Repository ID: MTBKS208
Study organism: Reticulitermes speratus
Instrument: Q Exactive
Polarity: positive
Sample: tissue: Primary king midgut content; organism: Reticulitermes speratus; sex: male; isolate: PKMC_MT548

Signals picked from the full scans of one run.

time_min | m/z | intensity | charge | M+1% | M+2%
47.12 | 597.8044 | 2.2e4 | - | - | -
47.15 | 879.7422 | 8.0e4 | 1 | 54 | -
47.15 | 831.6845 | 3.5e4 | - | - | -
47.15 | 663.4540 | 2.4e4 | - | - | -
47.18 | 905.7572 | 9.0e4 | 1 | 57 | -
47.21 | 836.7711 | 6.8e4 | 1 | 61 | -
47.21 | 470.8455 | 2.8e4 | - | - | -
47.24 | 862.7869 | 8.8e4 | 1 | 60 | 25
47.24 | 883.7154 | 3.2e4 | - | - | -
47.24 | 872.5433 | 2.2e4 | - | - | -
47.26 | 344.0343 | 2.2e4 | - | - | -
47.29 | 304.2627 | 4.9e4 | - | - | -
47.29 | 260.1936 | 3.3e4 | - | - | -
47.29 | 387.9520 | 2.2e4 | - | - | -
47.29 | 428.3818 | 2.1e4 | - | - | -
47.32 | 447.3469 | 2.4e4 | - | - | -
47.35 | 810.7560 | 7.9e4 | 1 | 62 | -
47.37 | 710.7029 | 3.8e4 | - | - | -
47.37 | 537.5356 | 2.4e4 | - | - | -
47.40 | 888.8019 | 4.8e4 | - | - | -
47.46 | 304.2715 | 2.9e4 | - | - | -
47.46 | 389.2690 | 2.3e4 | - | - | -
47.62 | 353.9828 | 2.3e4 | - | - | -
47.65 | 361.9128 | 2.4e4 | - | - | -
47.71 | 304.2337 | 4.4e4 | - | - | -
47.74 | 387.1358 | 2.2e4 | - | - | -
47.80 | 845.7001 | 4.8e4 | 1 | 61 | -
47.83 | 871.7163 | 6.3e4 | 1 | 56 | -
47.83 | 881.7580 | 5.5e4 | - | - | -
47.86 | 554.8695 | 8.8e4 | - | - | -
47.86 | 907.7735 | 8.7e4 | 1 | 76 | -
47.86 | 531.8537 | 6.7e4 | - | - | -
47.86 | 530.8696 | 6.3e4 | - | - | -
47.86 | 511.8476 | 6.0e4 | - | - | -
47.86 | 569.9068 | 5.7e4 | - | - | -
47.86 | 470.8457 | 4.7e4 | - | - | -
47.86 | 724.7184 | 3.6e4 | - | - | -
47.86 | 725.7212 | 3.3e4 | - | - | -
47.86 | 481.8894 | 3.1e4 | - | - | -
47.86 | 260.0345 | 2.9e4 | - | - | -
47.86 | 541.9475 | 2.8e4 | - | - | -
47.86 | 359.9470 | 2.5e4 | - | - | -
47.86 | 687.8779 | 2.3e4 | - | - | -
47.86 | 361.8718 | 2.2e4 | - | - | -
47.86 | 330.0790 | 2.1e4 | - | - | -
47.89 | 293.8840 | 3.7e4 | - | - | -
47.89 | 309.8576 | 3.6e4 | - | - | -
47.89 | 277.9099 | 2.5e4 | - | - | -
47.89 | 535.8246 | 2.4e4 | - | - | -
47.89 | 427.8146 | 2.2e4 | - | - | -
47.93 | 630.7708 | 2.7e4 | - | - | -
47.93 | 631.9636 | 2.3e4 | - | - | -
47.96 | 490.3177 | 2.5e4 | - | - | -
47.96 | 634.9605 | 2.4e4 | - | - | -
48.06 | 864.8021 | 5.3e4 | - | - | -
48.06 | 865.8051 | 4.8e4 | - | - | -
48.06 | 838.7864 | 4.4e4 | 1 | 50 | -
48.06 | 911.7476 | 3.1e4 | - | - | -
48.11 | 928.8339 | 2.7e4 | - | - | -
48.14 | 304.3061 | 2.4e4 | - | - | -
48.14 | 332.9596 | 2.1e4 | - | - | -
48.14 | 304.1927 | 2.1e4 | - | - | -
48.16 | 457.2715 | 2.6e4 | - | - | -
48.16 | 263.0912 | 2.4e4 | - | - | -
48.18 | 304.2663 | 7.5e4 | - | - | -
48.21 | 304.2716 | 2.7e4 | - | - | -
48.21 | 254.8812 | 2.2e4 | - | - | -
48.26 | 738.7340 | 3.9e4 | 1 | 48 | -
48.26 | 285.1539 | 2.1e4 | - | - | -
48.38 | 615.4875 | 2.6e4 | - | - | -
48.38 | 520.3332 | 2.3e4 | - | - | -
48.41 | 453.2063 | 2.4e4 | - | - | -
48.48 | 304.2337 | 4.2e4 | - | - | -
48.48 | 304.1878 | 2.7e4 | - | - | -
48.48 | 382.0219 | 2.4e4 | - | - | -
48.62 | 852.8024 | 6.4e4 | 1 | 67 | -
48.62 | 899.7471 | 5.4e4 | 1 | 45 | -
48.62 | 909.7881 | 2.4e4 | - | - | -
48.62 | 931.8525 | 2.3e4 | - | - | -
48.66 | 540.1619 | 2.3e4 | - | - | -
48.66 | 835.2393 | 2.1e4 | - | - | -
48.69 | 304.3019 | 2.5e4 | - | - | -
48.73 | 320.2067 | 2.2e4 | - | - | -
48.79 | 930.8491 | 3.4e4 | - | - | -
48.79 | 403.0019 | 3.2e4 | - | - | -
48.79 | 304.2991 | 2.3e4 | - | - | -
48.85 | 276.2168 | 4.3e4 | - | - | -
48.85 | 227.2006 | 2.6e4 | - | - | -
48.91 | 893.8365 | 2.6e4 | - | - | -
48.91 | 659.5137 | 2.3e4 | - | - | -
48.99 | 892.8341 | 3.5e4 | - | - | -
49.01 | 265.1436 | 2.2e4 | - | - | -
49.09 | 304.2627 | 4.7e4 | - | - | -
49.13 | 304.3089 | 3.4e4 | - | - | -
49.24 | 537.5356 | 2.1e4 | - | - | -
49.29 | 535.8250 | 2.3e4 | - | - | -
49.29 | 703.5400 | 2.1e4 | - | - | -
49.31 | 304.1915 | 3.6e4 | - | - | -
49.31 | 304.2980 | 2.7e4 | - | - | -
49.36 | 880.8336 | 3.6e4 | 1 | 54 | -
